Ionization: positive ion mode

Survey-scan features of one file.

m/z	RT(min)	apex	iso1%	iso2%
968.567	13.64	2.2e1	-	-
241.891	13.64	2.2e1	-	-
535.273	13.64	2.0e1	-	-
289.620	13.64	1.3e1	-	-
102.094	13.64	1.2e1	-	-
708.226	13.64	1.1e1	-	-
101.012	13.64	1.1e1	-	-
337.286	13.65	5.2e1	-	-
291.618	13.65	3.9e1	39	-
639.121	13.65	3.1e1	-	-
579.206	13.65	2.9e1	-	-
569.157	13.65	1.0e1	-	-
947.531	13.66	3.7e1	-	-
780.318	13.66	2.9e1	-	-
514.319	13.66	2.2e1	-	-
582.213	13.66	1.8e1	-	-
223.999	13.66	1.5e1	-	-
991.544	13.66	1.4e1	-	-
377.334	13.66	1.0e1	-	-
536.194	13.67	5.7e1	-	-
142.994	13.67	1.5e1	-	-
303.996	13.67	1.1e1	-	-
781.821	13.67	2.1e1	-	-
165.985	13.67	1.5e1	-	-
687.125	13.67	1.4e1	-	-
100.011	13.67	1.3e1	-	-
337.278	13.68	5.7e1	-	-
1023.458	13.68	5.7e1	36	25
1019.475	13.68	4.3e1	47	-
543.194	13.68	2.4e1	-	-
485.277	13.68	1.9e1	-	-
538.696	13.68	1.9e1	-	-
987.530	13.69	3.9e1	-	-
542.191	13.69	3.5e1	-	-
713.206	13.69	3.0e1	-	-
1504.728	13.69	2.4e1	-	-
243.889	13.69	2.4e1	-	-
291.120	13.69	1.8e1	-	-
693.197	13.69	1.5e1	-	-
512.233	13.70	4.7e1	-	-
141.965	13.70	3.6e1	-	-
780.339	13.70	2.4e1	-	-
781.332	13.70	2.3e1	-	-
1121.405	13.70	2.1e1	-	-
338.286	13.70	1.5e1	-	-
620.133	13.70	1.2e1	-	-
300.986	13.71	3.7e1	-	-
539.696	13.71	2.5e1	-	-
507.263	13.71	1.4e1	-	-
607.269	13.72	4.7e1	-	-
640.131	13.72	1.6e1	-	-
1019.465	13.72	3.1e1	-	-
608.260	13.72	2.4e1	-	-
639.108	13.73	2.6e1	-	-
137.966	13.73	1.1e1	-	-
138.980	13.73	1.1e1	-	-
114.021	13.73	1.1e1	-	-
101.072	13.74	2.6e1	-	-
491.276	13.74	1.6e1	-	-
691.425	13.75	1.2e1	-	-
1018.436	13.75	1.1e1	-	-
543.194	13.76	2.2e1	-	-
528.344	13.76	1.2e1	-	-
113.965	13.77	2.4e1	-	-
142.997	13.77	1.2e1	-	-
399.314	13.78	1.3e1	-	-
143.964	13.78	5.4e1	-	-
496.421	13.79	1.8e1	-	-
525.386	13.80	3.1e1	-	-
112.517	13.80	2.9e1	-	-
746.566	13.80	1.6e1	-	-
579.194	13.80	1.3e1	-	-
417.243	13.81	3.6e1	-	-
468.400	13.81	2.2e1	-	-
473.351	13.81	1.6e1	-	-
271.605	13.81	1.3e1	-	-
101.010	13.81	1.2e1	-	-
137.967	13.81	1.2e1	-	-
280.269	13.82	2.2e1	-	-
424.380	13.82	1.8e1	-	-
417.251	13.83	3.2e1	-	-
438.388	13.83	2.3e1	-	-
100.011	13.83	1.8e1	-	-
394.352	13.83	1.1e1	-	-
145.955	13.83	2.3e1	-	-
435.253	13.83	1.5e1	-	-
113.015	13.84	2.7e1	-	-
536.183	13.84	2.2e1	-	-
364.347	13.84	1.7e1	-	-
452.416	13.84	1.6e1	-	-
115.967	13.87	2.3e1	-	-
143.961	13.88	5.6e1	-	-
101.074	13.89	1.6e1	-	-
338.285	13.89	1.5e1	-	-
184.991	13.89	5.9e1	-	-
117.963	13.90	1.4e1	-	-
144.988	13.91	1.4e1	-	-
457.235	13.91	1.1e1	-	-
140.998	13.92	3.7e1	-	-
435.246	13.92	1.1e1	-	-
